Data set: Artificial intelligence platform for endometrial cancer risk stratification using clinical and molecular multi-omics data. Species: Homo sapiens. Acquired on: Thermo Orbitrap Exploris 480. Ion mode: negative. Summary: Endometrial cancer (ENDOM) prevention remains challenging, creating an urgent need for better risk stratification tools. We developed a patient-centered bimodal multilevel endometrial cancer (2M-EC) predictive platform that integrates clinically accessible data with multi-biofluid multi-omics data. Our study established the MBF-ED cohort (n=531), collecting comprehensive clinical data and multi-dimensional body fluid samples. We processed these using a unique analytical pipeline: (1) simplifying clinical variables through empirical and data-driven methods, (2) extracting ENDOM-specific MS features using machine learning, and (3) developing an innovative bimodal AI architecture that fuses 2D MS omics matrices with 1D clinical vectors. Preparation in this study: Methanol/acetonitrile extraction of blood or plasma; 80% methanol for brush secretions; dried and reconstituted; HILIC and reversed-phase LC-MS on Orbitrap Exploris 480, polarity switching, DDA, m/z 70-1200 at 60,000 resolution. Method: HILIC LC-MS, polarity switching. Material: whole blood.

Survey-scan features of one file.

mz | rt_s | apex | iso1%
244.083 | 229 | 5.1e5 | -
510.236 | 229 | 5.0e5 | -
281.176 | 229 | 4.6e5 | -
313.239 | 229 | 4.4e5 | -
468.377 | 229 | 4.3e5 | -
438.300 | 230 | 1.1e6 | 32
484.284 | 230 | 7.3e5 | 27
143.108 | 230 | 5.6e5 | -
944.642 | 230 | 5.5e5 | -
345.171 | 230 | 4.3e5 | -
365.270 | 230 | 8.0e5 | -
227.044 | 230 | 7.2e5 | -
482.357 | 230 | 5.1e5 | -
206.155 | 230 | 5.1e5 | -
596.498 | 230 | 5.0e5 | -
488.193 | 230 | 4.6e5 | -
343.249 | 230 | 4.5e5 | -
506.266 | 231 | 2.6e6 | 31
307.192 | 231 | 1.5e6 | -
298.070 | 231 | 1.2e6 | -
522.240 | 231 | 7.8e5 | 34
454.326 | 231 | 6.2e5 | -
204.030 | 231 | 5.8e5 | -
511.303 | 231 | 5.4e5 | -
328.163 | 231 | 4.9e5 | -
253.135 | 231 | 4.8e5 | -
312.226 | 231 | 4.3e5 | -
158.082 | 232 | 1.5e6 | -
446.291 | 232 | 8.6e5 | 26
116.072 | 232 | 5.0e5 | -
275.104 | 232 | 1.9e6 | 13
216.981 | 232 | 1.3e6 | -
92.928 | 232 | 1.0e6 | -
94.925 | 232 | 9.2e5 | -
519.115 | 232 | 5.4e5 | -
99.045 | 232 | 4.8e5 | -
595.386 | 232 | 4.6e5 | -
417.119 | 232 | 4.3e5 | -
141.017 | 233 | 3.8e6 | -
598.373 | 233 | 9.8e5 | 25
230.997 | 233 | 8.4e5 | -
524.336 | 233 | 8.1e5 | 28
137.892 | 233 | 5.8e5 | -
252.088 | 233 | 5.5e5 | -
170.057 | 233 | 4.5e5 | -
88.040 | 234 | 1.1e6 | -
210.089 | 234 | 1.0e6 | -
263.202 | 234 | 7.2e5 | 20
295.192 | 234 | 5.5e5 | -
208.029 | 234 | 4.9e5 | -
156.991 | 234 | 4.8e5 | -
570.341 | 236 | 2.6e6 | 26
369.265 | 236 | 7.2e5 | -
188.057 | 236 | 6.4e5 | -
271.228 | 236 | 5.2e5 | -
155.046 | 236 | 4.8e5 | -
496.304 | 236 | 2.8e6 | -
87.045 | 236 | 5.1e5 | -
186.114 | 236 | 5.0e5 | -
305.176 | 236 | 4.4e5 | -
171.027 | 237 | 8.3e5 | -
141.092 | 237 | 4.8e5 | -
243.135 | 238 | 2.3e6 | 14
194.046 | 238 | 1.5e6 | -
298.990 | 238 | 1.4e6 | -
196.073 | 238 | 1.0e6 | -
182.057 | 238 | 9.8e5 | -
451.129 | 238 | 9.5e5 | -
497.308 | 238 | 7.3e5 | -
546.297 | 238 | 6.1e5 | -
195.052 | 240 | 1.1e6 | -
146.983 | 240 | 6.4e5 | -
584.357 | 240 | 3.7e6 | 32
600.352 | 240 | 3.1e6 | 32
495.296 | 240 | 2.9e6 | -
99.926 | 240 | 1.6e6 | -
612.388 | 240 | 1.1e6 | -
608.357 | 240 | 1.1e6 | -
267.124 | 240 | 7.8e5 | -
266.020 | 240 | 5.3e5 | -
243.968 | 241 | 5.5e6 | -
89.018 | 241 | 3.5e6 | -
222.011 | 241 | 2.4e6 | -
253.135 | 241 | 1.1e6 | -
610.371 | 241 | 7.1e5 | -
509.276 | 241 | 5.8e5 | -
152.083 | 241 | 4.7e5 | -
119.035 | 242 | 4.3e6 | -
208.062 | 242 | 7.2e6 | 11
263.059 | 242 | 6.2e6 | -
102.020 | 242 | 2.7e6 | -
201.802 | 242 | 1.7e6 | -
145.062 | 242 | 1.2e6 | -
72.993 | 242 | 9.9e5 | -
155.952 | 242 | 8.1e5 | -
160.842 | 242 | 7.4e5 | -
164.072 | 242 | 6.9e5 | -
148.991 | 243 | 1.3e6 | -
257.819 | 243 | 1.1e6 | -
193.816 | 243 | 9.9e5 | -
162.839 | 243 | 7.2e5 | -
219.846 | 243 | 5.8e5 | -
321.063 | 244 | 7.9e5 | -
222.077 | 244 | 6.9e5 | -
241.119 | 244 | 1.9e6 | -
255.822 | 244 | 1.2e6 | -
526.248 | 244 | 1.0e6 | -
117.019 | 244 | 7.3e5 | -
246.992 | 244 | 5.2e5 | -
71.014 | 245 | 7.6e6 | -
186.046 | 245 | 7.2e6 | -
217.012 | 245 | 3.0e6 | -
111.020 | 245 | 1.2e6 | -
487.343 | 245 | 8.8e5 | -
407.280 | 245 | 7.8e5 | -
610.372 | 245 | 5.7e5 | -
130.051 | 246 | 1.2e6 | -
295.038 | 246 | 1.0e6 | -
155.010 | 246 | 6.6e5 | -
115.021 | 246 | 5.6e5 | -
449.310 | 246 | 4.9e5 | -
223.016 | 247 | 1.3e6 | -
144.067 | 247 | 4.4e5 | -
75.009 | 248 | 2.3e6 | -
227.202 | 248 | 5.1e5 | -
262.621 | 248 | 9.7e5 | -
462.177 | 248 | 8.1e5 | -
100.023 | 248 | 6.5e5 | -
227.044 | 248 | 5.4e5 | -
114.056 | 248 | 4.2e5 | -
91.029 | 249 | 7.0e6 | -
485.327 | 249 | 9.6e5 | 38
615.103 | 250 | 1.0e6 | -
112.052 | 250 | 1.0e6 | -
283.192 | 250 | 6.4e5 | -
132.900 | 250 | 4.6e5 | -
121.030 | 250 | 2.8e6 | 8
686.331 | 250 | 6.8e5 | 35
653.059 | 250 | 4.3e5 | -
165.019 | 251 | 5.2e6 | 9
307.048 | 251 | 9.9e5 | -
583.257 | 251 | 9.1e5 | 35
637.085 | 251 | 8.2e5 | 25
515.286 | 251 | 5.2e5 | -
662.331 | 252 | 7.8e5 | 43
288.966 | 252 | 4.2e5 | -
249.186 | 254 | 6.9e5 | -
255.114 | 254 | 6.6e5 | 19
323.187 | 254 | 6.1e5 | -
640.347 | 254 | 5.5e5 | 46
201.058 | 254 | 3.2e6 | 9
215.054 | 254 | 1.6e6 | -
230.067 | 254 | 9.1e5 | -
200.061 | 254 | 6.8e5 | -
497.076 | 254 | 4.6e5 | -
263.628 | 255 | 4.6e6 | 28
528.264 | 255 | 3.6e6 | 33
129.019 | 255 | 1.3e6 | -
638.331 | 255 | 1.3e6 | 41
550.246 | 255 | 6.9e5 | 45
481.245 | 256 | 1.4e6 | 33
269.055 | 256 | 9.0e5 | -
343.140 | 256 | 8.8e5 | -
476.183 | 256 | 6.5e5 | 31
99.009 | 256 | 6.0e5 | -
432.193 | 256 | 5.5e5 | 23
194.046 | 256 | 5.4e5 | -
174.017 | 256 | 5.5e5 | -
614.332 | 256 | 4.9e5 | 42
235.040 | 257 | 4.2e5 | -
87.009 | 258 | 2.6e6 | -
149.046 | 258 | 1.6e6 | -
312.128 | 258 | 8.6e5 | 29
201.125 | 258 | 8.0e5 | -
525.035 | 258 | 7.6e5 | 26
141.017 | 259 | 2.5e6 | -
231.027 | 259 | 1.3e6 | -
171.028 | 259 | 1.2e6 | -
249.079 | 259 | 8.0e5 | -
188.022 | 259 | 7.1e5 | -
515.286 | 259 | 6.5e5 | 26
282.991 | 259 | 6.2e5 | -
183.041 | 259 | 5.0e5 | -
209.013 | 259 | 4.7e5 | -
153.031 | 260 | 2.0e6 | 8
301.021 | 260 | 7.4e5 | -
280.993 | 260 | 6.3e5 | -
517.302 | 260 | 4.2e5 | 28
257.176 | 261 | 2.4e6 | -
328.040 | 261 | 9.5e5 | 12
401.241 | 261 | 5.7e5 | -
253.218 | 261 | 5.5e5 | -
117.056 | 261 | 5.3e5 | -
171.078 | 261 | 4.3e5 | -
87.045 | 262 | 1.2e6 | -
164.035 | 262 | 4.5e5 | -
151.061 | 262 | 2.0e6 | -
91.029 | 262 | 1.8e6 | -
255.160 | 262 | 1.5e6 | -
581.241 | 262 | 1.0e6 | 41
314.056 | 262 | 4.6e5 | 33
131.035 | 262 | 4.3e5 | -
75.009 | 263 | 2.0e6 | -
89.021 | 263 | 1.5e6 | -
74.025 | 263 | 9.4e5 | -
321.171 | 263 | 8.9e5 | 21
643.290 | 263 | 5.4e5 | 31
229.012 | 264 | 5.6e5 | -
413.291 | 264 | 5.6e5 | 26
629.118 | 264 | 4.2e5 | 43
73.030 | 264 | 3.6e6 | 4
621.304 | 264 | 1.5e6 | 31
101.061 | 264 | 5.7e5 | -
227.104 | 264 | 4.4e5 | -
853.835 | 264 | 4.2e5 | 28
75.009 | 265 | 1.7e6 | -
599.321 | 265 | 1.2e6 | 34
253.145 | 265 | 4.8e5 | 15
597.305 | 266 | 2.0e6 | 26
481.236 | 266 | 5.1e5 | -
457.236 | 266 | 9.5e5 | -
595.289 | 267 | 4.4e6 | 28
611.380 | 267 | 1.0e6 | 30
443.281 | 268 | 1.1e6 | 26
571.289 | 268 | 5.3e5 | -
119.035 | 269 | 3.9e6 | 6
217.053 | 269 | 5.0e5 | -
75.009 | 270 | 2.3e6 | -
74.025 | 270 | 9.4e5 | -
116.035 | 272 | 6.8e6 | -
141.017 | 272 | 4.1e6 | -
433.236 | 272 | 1.7e6 | -
126.905 | 272 | 1.2e6 | -
140.010 | 272 | 5.9e5 | -
88.040 | 272 | 3.1e6 | -
165.006 | 272 | 1.7e6 | -
525.271 | 272 | 8.5e5 | 28
96.020 | 272 | 4.9e5 | -
141.017 | 274 | 4.1e6 | -
293.034 | 274 | 2.5e6 | -
169.062 | 274 | 4.4e5 | -
130.051 | 275 | 5.8e6 | 6
246.075 | 275 | 1.8e6 | 13
75.009 | 275 | 1.7e6 | -
351.133 | 275 | 1.4e6 | 24
276.086 | 275 | 9.7e5 | -
142.051 | 275 | 9.3e5 | -
222.031 | 275 | 7.6e5 | -
115.921 | 275 | 6.3e5 | -
328.185 | 275 | 5.7e5 | -
508.278 | 275 | 4.2e5 | -
88.040 | 276 | 3.5e6 | -
511.292 | 276 | 1.8e6 | 30
100.934 | 276 | 6.9e5 | -
385.162 | 276 | 4.6e5 | -
116.051 | 276 | 2.9e6 | -
345.192 | 276 | 7.5e5 | -
327.182 | 277 | 2.6e6 | -
243.062 | 277 | 2.4e6 | -
390.144 | 277 | 1.3e6 | 25
277.015 | 277 | 8.4e5 | -
326.197 | 277 | 6.0e5 | -
277.074 | 277 | 4.2e5 | -
221.105 | 278 | 8.1e5 | -
283.078 | 278 | 7.6e5 | -
217.108 | 278 | 5.8e5 | -
487.114 | 278 | 5.1e5 | 32
309.086 | 278 | 4.9e5 | -
165.069 | 278 | 4.4e5 | -
261.041 | 278 | 3.5e6 | -
116.051 | 278 | 3.4e6 | -
445.129 | 278 | 2.2e6 | 29
288.060 | 278 | 2.2e6 | 12
138.023 | 278 | 1.4e6 | -
283.130 | 278 | 1.2e6 | 18
263.039 | 278 | 1.1e6 | 18
72.009 | 278 | 1.1e6 | -
204.080 | 278 | 1.1e6 | -
87.020 | 278 | 1.1e6 | -
629.226 | 278 | 9.3e5 | 35
159.093 | 278 | 9.2e5 | -
424.173 | 278 | 9.0e5 | 26
467.111 | 278 | 7.2e5 | 23
156.053 | 278 | 6.6e5 | -
406.118 | 278 | 5.5e5 | 33
552.247 | 278 | 5.2e5 | 34
671.201 | 278 | 4.2e5 | -
429.155 | 279 | 4.6e6 | 26
225.065 | 279 | 1.9e6 | 13
285.086 | 279 | 1.4e6 | 18
241.039 | 279 | 1.1e6 | 18
142.066 | 279 | 9.3e5 | -
367.106 | 279 | 9.2e5 | 30
510.272 | 279 | 7.6e5 | -
503.087 | 279 | 6.4e5 | 24
342.159 | 279 | 5.3e5 | -
194.094 | 279 | 5.1e5 | -
451.137 | 279 | 5.0e5 | 30
207.078 | 279 | 4.7e5 | -
102.020 | 280 | 1.8e6 | -
315.097 | 280 | 5.9e5 | -
655.226 | 280 | 5.3e5 | 33
186.056 | 280 | 5.0e5 | -
190.051 | 280 | 9.5e5 | -
183.139 | 281 | 9.2e5 | -
116.072 | 281 | 7.1e5 | -
144.046 | 281 | 5.5e5 | -
146.061 | 281 | 5.3e5 | -
215.104 | 281 | 4.2e5 | -
222.098 | 282 | 2.0e6 | 8
328.152 | 282 | 9.4e5 | -
356.159 | 282 | 7.8e5 | 21
443.281 | 282 | 5.7e5 | 31
226.084 | 282 | 5.2e5 | -
317.148 | 282 | 5.9e5 | -
131.093 | 282 | 4.5e5 | -
157.062 | 283 | 3.1e6 | 7
187.109 | 283 | 1.8e6 | 8
113.072 | 283 | 1.7e6 | -
146.046 | 283 | 1.3e6 | 9
179.056 | 283 | 1.1e6 | 15
253.145 | 283 | 1.0e6 | 19
269.050 | 283 | 6.5e5 | -
221.155 | 283 | 4.2e5 | -
215.033 | 284 | 5.9e6 | 8
258.075 | 284 | 2.7e6 | -
125.036 | 284 | 9.7e5 | -
260.072 | 284 | 9.2e5 | 14
273.171 | 284 | 4.5e5 | -
539.250 | 284 | 6.7e6 | 29
184.073 | 284 | 4.6e6 | 8
243.160 | 284 | 1.5e6 | 17
131.085 | 284 | 8.7e5 | -
228.064 | 284 | 6.8e5 | -
242.101 | 284 | 6.8e5 | -
236.106 | 284 | 5.1e5 | -
212.091 | 285 | 3.4e6 | 10
217.119 | 285 | 3.0e6 | 11
283.164 | 285 | 2.7e6 | 14
116.929 | 285 | 1.2e6 | -
299.138 | 285 | 8.2e5 | -
188.046 | 285 | 6.1e5 | -
631.241 | 285 | 5.9e5 | 44
541.266 | 286 | 7.7e5 | 28
112.040 | 286 | 6.1e5 | -
75.009 | 286 | 5.8e6 | 3
74.025 | 286 | 2.1e6 | -
431.281 | 286 | 4.3e5 | 30
125.036 | 287 | 3.1e6 | 5
98.025 | 287 | 9.6e5 | -
210.013 | 287 | 5.0e5 | -
160.062 | 288 | 4.5e6 | 7
251.129 | 288 | 1.7e6 | 15
158.082 | 288 | 5.2e5 | -
134.895 | 288 | 6.7e6 | -
141.017 | 290 | 4.4e6 | -
90.028 | 290 | 2.5e6 | -
96.020 | 290 | 2.2e6 | -
318.029 | 290 | 7.6e5 | 20
267.010 | 290 | 5.2e5 | -
181.037 | 290 | 5.0e5 | -
103.040 | 291 | 5.0e6 | -
119.035 | 291 | 4.4e6 | 5
74.025 | 291 | 1.8e6 | -
85.030 | 291 | 5.0e5 | -
89.021 | 291 | 5.0e5 | -
813.070 | 292 | 1.3e6 | -
829.043 | 292 | 6.4e5 | 36
87.009 | 292 | 1.3e6 | -
797.095 | 292 | 8.6e5 | 28
216.051 | 292 | 5.1e5 | -
140.023 | 292 | 4.3e5 | -
126.020 | 293 | 1.4e6 | -
322.066 | 293 | 1.2e6 | 10
624.022 | 293 | 9.8e5 | 18
112.015 | 293 | 7.2e5 | -
82.030 | 293 | 5.6e5 | -
96.020 | 294 | 5.2e6 | 4
122.000 | 294 | 4.3e6 | 4
592.075 | 294 | 4.1e6 | 21
128.072 | 294 | 4.1e6 | 7
608.049 | 294 | 3.9e6 | 21
403.027 | 294 | 3.9e6 | 12
75.009 | 294 | 2.7e6 | -
305.039 | 294 | 2.2e6 | 15
183.029 | 294 | 1.8e6 | 5
166.002 | 294 | 5.7e5 | -
327.652 | 294 | 4.9e5 | 46
111.031 | 294 | 8.9e5 | -
181.000 | 294 | 8.9e5 | -
245.971 | 294 | 4.4e5 | -
87.009 | 296 | 1.7e6 | -
443.156 | 296 | 1.2e6 | 24
197.808 | 296 | 5.3e5 | -
131.091 | 296 | 7.4e6 | 6
122.000 | 296 | 2.6e6 | -
130.081 | 296 | 6.8e5 | -
130.082 | 296 | 6.3e5 | -
283.164 | 296 | 4.4e5 | -
84.009 | 297 | 4.3e5 | -
